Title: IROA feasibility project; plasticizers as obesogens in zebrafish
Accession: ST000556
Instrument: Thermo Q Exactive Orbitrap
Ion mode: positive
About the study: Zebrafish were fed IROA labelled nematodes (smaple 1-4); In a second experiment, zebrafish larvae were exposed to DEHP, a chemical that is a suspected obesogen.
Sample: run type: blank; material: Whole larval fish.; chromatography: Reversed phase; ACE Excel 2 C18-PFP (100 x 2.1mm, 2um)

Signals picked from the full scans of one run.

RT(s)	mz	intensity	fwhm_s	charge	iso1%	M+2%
1022	82.042	1.8e5	2	-	-	-
1022	100.052	1.2e5	4	-	-	-
1022	119.048	4.3e4	3	-	-	-
1022	191.092	2.7e5	4	-	-	-
1022	166.085	2.0e5	4	-	-	-
1022	199.085	1.9e5	4	-	-	-
1022	190.084	4.4e4	2	-	-	-
1022	90.055	3.8e4	4	-	-	-
1023	122.047	2.8e5	4	-	-	-
1023	159.067	2.7e5	5	-	-	-
1023	108.099	1.3e5	1	-	-	-
1023	81.065	1.1e5	2	-	-	-
1023	137.094	8.6e4	6	-	-	-
1023	101.060	5.5e4	3	-	-	-
1023	109.040	2.2e5	4	-	-	-
1023	82.042	1.7e5	1	-	-	-
1023	183.063	6.1e4	4	-	-	-
1023	190.117	4.8e4	3	-	-	-
1023	154.061	4.7e4	3	-	-	-
1023	220.119	3.4e5	8	-	-	-
1023	161.094	2.1e5	3	-	-	-
1023	154.092	1.5e5	8	-	-	-
1023	120.068	1.1e5	4	-	-	-
1023	137.058	7.4e4	5	-	-	-
1023	207.119	6.8e4	3	-	-	-
1023	85.076	5.4e4	4	-	-	-
1023	111.079	3.6e5	9	-	-	-
1023	215.116	2.3e5	6	1	8	-
1023	115.050	1.5e5	6	-	-	-
1024	104.037	2.0e5	4	-	-	-
1024	175.086	1.8e5	5	-	-	-
1024	173.082	1.5e5	6	-	-	-
1024	148.082	1.4e5	10	-	-	-
1024	85.053	8.1e4	4	-	-	-
1024	198.107	7.5e4	3	-	-	-
1024	141.066	5.1e4	5	-	-	-
1024	121.075	1.1e5	5	-	-	-
1024	93.040	1.1e5	2	-	-	-
1024	139.069	8.1e4	4	-	-	-
1024	117.032	4.9e4	3	-	-	-
1024	97.059	4.9e4	5	-	-	-
1024	73.052	1.4e5	2	-	-	-
1024	168.089	1.3e5	6	-	-	-
1024	123.114	6.2e4	3	-	-	-
1024	82.042	2.3e5	1	-	-	-
1024	248.113	7.5e4	6	-	-	-
1024	221.122	5.4e4	1	-	-	-
1025	148.074	2.4e5	7	-	-	-
1025	82.042	1.9e5	1	-	-	-
1025	150.097	9.1e4	8	-	-	-
1025	127.063	4.7e4	1	-	-	-
1025	93.040	1.8e5	6	-	-	-
1025	107.091	1.0e5	3	-	-	-
1025	110.075	9.9e4	6	-	-	-
1025	134.060	1.4e5	7	-	-	-
1025	149.129	1.0e5	3	-	-	-
1025	122.084	7.4e4	6	-	-	-
1026	166.061	1.5e5	6	-	-	-
1026	180.089	1.3e5	7	-	-	-
1026	84.064	2.1e5	8	-	-	-
1026	225.098	9.8e4	6	-	-	-
1026	107.032	7.0e4	5	-	-	-
1026	109.065	2.6e5	4	-	-	-
1026	135.118	4.9e4	2	-	-	-
1026	82.042	2.2e5	5	-	-	-
1026	123.043	1.7e5	2	-	-	-
1027	108.039	1.9e5	4	-	-	-
1027	150.066	1.9e5	9	-	-	-
1027	125.034	8.4e4	7	-	-	-
1027	191.112	6.2e4	3	-	-	-
1027	95.024	4.1e4	5	-	-	-
1027	71.037	5.5e4	3	-	-	-
1027	94.029	5.4e4	2	-	-	-
1027	113.066	2.1e5	8	-	-	-
1028	81.064	1.5e5	4	-	-	-
1028	149.132	1.4e5	2	-	-	-
1028	161.138	1.3e5	9	-	-	-
1028	166.108	1.1e5	9	-	-	-
1028	123.116	6.6e4	4	-	-	-
1028	244.138	6.5e4	7	-	-	-
1028	176.169	4.4e4	3	-	-	-
1028	96.068	1.6e5	2	-	-	-
1028	108.099	1.2e5	1	-	-	-
1028	81.065	1.1e5	1	-	-	-
1028	178.108	6.6e4	5	-	-	-
1028	107.091	4.7e4	2	-	-	-
1029	123.043	1.6e5	4	-	-	-
1029	109.065	1.3e5	2	-	-	-
1029	207.087	1.1e5	9	-	-	-
1029	149.034	1.7e5	10	-	-	-
1029	177.102	1.4e5	10	-	-	-
1030	80.033	1.0e5	13	-	-	-
1030	107.089	4.0e4	4	-	-	-
1030	163.082	4.4e4	3	-	-	-
1031	81.026	6.6e4	3	-	-	-
1031	124.076	1.9e5	10	-	-	-
1031	95.050	1.3e5	10	-	-	-
1032	120.089	4.9e4	6	-	-	-
1032	176.166	4.0e4	4	-	-	-
1033	175.098	1.4e5	6	-	-	-
1033	124.064	7.8e4	6	-	-	-
1033	118.052	6.4e4	13	-	-	-
1033	120.021	5.1e4	6	-	-	-
1033	94.078	7.1e4	6	-	-	-
1034	123.072	9.4e4	2	-	-	-
1034	135.070	3.2e5	10	-	-	-
1036	84.068	3.1e5	10	-	-	-
1037	135.120	1.8e5	5	-	-	-
1037	161.134	9.3e4	1	-	-	-
1037	149.128	7.0e4	3	-	-	-
1037	123.114	6.4e4	1	-	-	-
1037	85.061	5.0e4	2	-	-	-
1037	161.026	7.5e4	3	-	-	-
1038	123.116	4.4e4	4	-	-	-
1038	94.078	4.3e4	2	-	-	-
1038	99.055	7.6e4	1	-	-	-
1040	99.055	7.2e4	1	-	-	-
1040	149.130	4.1e4	6	-	-	-
1041	85.035	6.9e4	2	-	-	-
1041	135.040	7.5e4	2	-	-	-
1041	85.020	5.4e4	3	-	-	-
1042	80.033	5.2e4	6	-	-	-
1042	86.024	2.8e5	2	-	-	-
1043	85.035	5.7e4	3	-	-	-
1043	135.122	5.9e4	2	-	-	-
1043	85.061	4.5e4	2	-	-	-
